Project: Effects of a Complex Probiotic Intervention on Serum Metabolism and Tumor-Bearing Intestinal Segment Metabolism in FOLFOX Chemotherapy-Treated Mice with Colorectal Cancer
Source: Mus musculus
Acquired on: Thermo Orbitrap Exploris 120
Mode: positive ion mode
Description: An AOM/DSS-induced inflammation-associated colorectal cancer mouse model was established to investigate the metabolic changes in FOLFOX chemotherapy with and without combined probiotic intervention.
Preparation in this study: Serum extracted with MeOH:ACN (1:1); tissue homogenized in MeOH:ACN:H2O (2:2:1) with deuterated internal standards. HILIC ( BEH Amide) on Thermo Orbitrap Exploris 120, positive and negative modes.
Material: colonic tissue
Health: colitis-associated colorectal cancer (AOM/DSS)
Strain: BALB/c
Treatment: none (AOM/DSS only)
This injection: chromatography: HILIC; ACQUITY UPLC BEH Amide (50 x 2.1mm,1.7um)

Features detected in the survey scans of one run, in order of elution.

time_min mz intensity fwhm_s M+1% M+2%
2.73 330.202 9.7e4 6 - -
2.73 285.982 9.1e4 3 - -
2.74 219.136 9.4e5 4 - -
2.74 199.999 7.2e5 24 - -
2.74 265.052 3.6e5 10 29 31
2.74 223.041 3.4e5 8 - -
2.74 262.980 3.2e5 8 - -
2.74 307.062 2.6e5 10 - -
2.74 338.967 2.4e5 6 - -
2.74 323.040 2.3e5 8 - -
2.74 239.019 2.1e5 8 - -
2.74 185.021 2.1e5 13 - -
2.74 173.071 1.8e5 7 - -
2.74 139.018 1.7e5 17 - -
2.74 344.981 1.7e5 8 - -
2.74 329.007 1.4e5 7 - -
2.74 404.992 1.4e5 6 - -
2.74 160.045 1.3e5 8 - -
2.74 389.015 1.2e5 3 - -
2.74 263.061 1.2e5 5 - -
2.74 161.071 1.2e5 8 - -
2.74 224.042 1.2e5 7 - -
2.74 290.196 1.1e5 3 - -
2.74 111.016 9.7e4 6 - -
2.74 197.101 9.1e4 7 - -
2.75 199.001 1.2e6 19 7 41
2.75 256.094 8.9e5 7 19 -
2.75 189.123 8.3e5 4 - -
2.75 117.048 6.0e5 10 - -
2.75 175.108 5.1e5 4 - -
2.75 247.004 4.7e5 8 16 18
2.75 282.013 4.2e5 8 - -
2.75 240.003 4.1e5 6 - -
2.75 297.991 3.2e5 8 - -
2.75 322.990 2.9e5 7 - -
2.75 154.134 2.8e5 9 - -
2.75 171.113 2.5e5 7 - -
2.75 222.005 2.5e5 9 - -
2.75 278.954 2.3e5 8 - -
2.75 158.972 2.0e5 13 - -
2.75 210.089 2.0e5 5 - -
2.75 182.066 1.9e5 12 - -
2.75 143.995 1.8e5 20 - -
2.75 78.956 1.7e5 8 - -
2.75 306.028 1.3e5 7 - -
2.75 241.049 1.3e5 9 - -
2.75 280.979 1.3e5 6 - -
2.75 255.981 1.1e5 7 - -
2.75 208.180 1.0e5 5 - -
2.75 224.979 1.0e5 6 - -
2.76 200.023 1.1e6 8 9 -
2.76 184.045 1.0e6 9 11 16
2.76 180.978 6.3e5 7 - -
2.76 98.975 5.7e5 9 - -
2.76 89.071 3.8e5 10 - -
2.76 125.025 3.5e5 8 - -
2.76 206.027 3.0e5 8 - -
2.76 88.087 3.0e5 11 - -
2.76 196.952 1.8e5 8 - -
2.76 128.082 1.7e5 11 - -
2.76 238.095 1.5e5 6 - -
2.76 157.975 1.5e5 16 - -
2.76 144.113 1.5e5 15 - -
2.76 158.996 1.4e5 6 - -
2.76 266.036 1.4e5 5 - -
2.76 153.088 1.2e5 14 - -
2.76 256.965 1.1e5 7 - -
2.76 198.044 1.1e5 8 - -
2.77 136.062 1.6e6 8 - -
2.77 74.096 1.6e6 14 5 -
2.77 89.034 1.6e6 9 - -
2.77 169.986 9.8e5 4 - -
2.77 139.050 9.6e5 3 - -
2.77 125.107 6.9e5 14 - -
2.77 117.102 6.3e5 7 - -
2.77 229.994 5.3e5 2 - -
2.77 116.082 5.2e5 5 - -
2.77 88.112 5.2e5 16 - -
2.77 111.055 4.9e5 10 - -
2.77 138.041 3.0e5 9 - -
2.77 165.065 2.6e5 9 - -
2.77 85.076 2.3e5 14 - -
2.77 112.062 1.9e5 10 - -
2.77 115.086 1.7e5 12 - -
2.77 155.067 1.6e5 10 - -
2.77 144.982 1.6e5 18 - -
2.77 190.097 1.4e5 6 - -
2.77 155.129 1.3e5 14 - -
2.77 128.143 1.2e5 13 - -
2.77 159.113 1.2e5 15 - -
2.77 113.046 1.1e5 5 - -
2.77 125.071 1.1e5 11 - -
2.77 149.071 1.0e5 7 - -
2.77 130.122 9.3e4 3 - -
2.79 142.134 1.6e6 10 7 -
2.79 189.018 1.6e6 10 - -
2.79 230.044 1.5e6 10 - -
2.79 162.076 1.5e6 4 - -
2.79 246.022 1.4e6 10 - -
2.79 89.107 9.9e5 11 - -
2.79 112.050 9.7e5 7 - -
2.79 99.092 9.6e5 14 - -
2.79 122.081 5.5e5 5 - -
2.79 189.179 4.3e5 37 - -
2.79 101.071 3.3e5 10 - -
2.79 103.123 3.3e5 4 - -
2.79 315.034 3.1e5 8 - -
2.79 168.090 3.1e5 4 - -
2.79 163.050 3.0e5 10 - -
2.79 157.083 2.7e5 8 - -
2.79 191.015 2.2e5 11 - -
2.79 145.133 1.9e5 16 - -
2.79 298.097 1.8e5 14 - -
2.79 129.139 1.7e5 12 - -
2.79 99.055 1.6e5 11 - -
2.79 130.159 1.3e5 20 - -
2.79 331.234 1.3e5 8 - -
2.79 92.071 1.2e5 5 - -
2.79 216.134 1.1e5 11 - -
2.79 160.181 1.1e5 10 - -
2.79 178.071 1.0e5 9 - -
2.79 141.138 9.7e4 14 - -
2.80 86.096 1.3e6 7 - -
2.80 147.113 1.3e6 6 - -
2.80 228.109 9.3e5 3 - -
2.80 270.010 9.2e5 4 - -
2.80 202.118 8.7e5 9 - -
2.80 246.133 7.7e5 3 - -
2.80 156.077 6.9e5 3 - -
2.80 205.118 6.5e5 5 - -
2.80 203.150 5.6e5 8 - -
2.80 184.073 5.0e5 7 - -
2.80 303.145 4.3e5 4 - -
2.80 286.176 4.1e5 3 - -
2.80 242.079 3.5e5 3 - -
2.80 148.097 3.5e5 3 - -
2.80 130.086 3.2e5 7 - -
2.80 297.121 2.8e5 5 - -
2.80 223.006 2.4e5 8 - -
2.80 415.994 2.4e5 7 - -
2.80 140.118 2.1e5 14 - -
2.80 148.060 2.0e5 14 - -
2.80 158.092 1.8e5 4 - -
2.80 157.097 1.7e5 6 - -
2.80 130.050 1.6e5 9 - -
2.80 272.099 1.4e5 13 - -
2.80 132.076 1.3e5 10 - -
2.80 968.580 1.3e5 3 - -
2.80 174.087 1.3e5 3 - -
2.80 88.050 1.2e5 8 - -
2.80 156.113 1.1e5 16 - -
2.80 198.123 1.1e5 12 - -
2.80 115.123 9.0e4 10 - -
2.81 395.024 1.8e6 4 25 -
2.81 246.145 1.7e6 3 - -
2.81 260.160 1.3e6 4 15 -
2.81 1018.151 1.2e6 3 - -
2.81 127.021 1.1e6 3 - -
2.81 768.122 9.4e5 3 - -
2.81 893.136 9.4e5 3 - -
2.81 574.557 8.8e5 4 47 -
2.81 108.011 8.6e5 3 - -
2.81 699.574 7.7e5 3 49 -
2.81 830.628 7.4e5 3 - -
2.81 190.082 7.4e5 3 - -
2.81 575.556 6.9e5 3 39 -
2.81 163.978 6.5e5 7 - -
2.81 822.115 6.3e5 3 - -
2.81 700.573 6.2e5 3 28 -
2.81 520.039 6.1e5 4 41 -
2.81 637.066 5.9e5 4 46 -
2.81 396.022 5.8e5 5 19 -
2.81 1020.151 5.2e5 3 - -
2.81 457.532 5.2e5 4 49 -
2.81 645.054 4.7e5 4 46 -
2.81 638.064 4.7e5 3 38 -
2.81 707.562 4.6e5 3 49 -
2.81 887.094 4.6e5 3 67 -
2.81 512.050 4.5e5 4 35 -
2.81 824.588 4.0e5 3 55 -
2.81 332.517 4.0e5 5 - -
2.81 763.079 3.9e5 3 - -
2.81 762.080 3.8e5 3 68 -
2.81 643.107 3.7e5 3 - -
2.81 825.587 3.7e5 3 - -
2.81 393.077 3.3e5 3 - -
2.81 646.052 3.0e5 3 - -
2.81 630.073 3.0e5 3 - -
2.81 832.576 2.8e5 3 69 -
2.81 583.545 2.8e5 4 - -
2.81 949.602 2.7e5 3 93 -
2.81 770.068 2.7e5 3 74 -
2.81 243.134 2.3e5 3 - -
2.81 88.039 2.0e5 4 - -
2.81 242.150 2.0e5 3 - -
2.81 520.539 1.8e5 3 - -
2.81 300.191 1.7e5 3 - -
2.81 888.595 1.6e5 3 - -
2.81 826.087 1.4e5 3 - -
2.81 960.590 1.3e5 3 - -
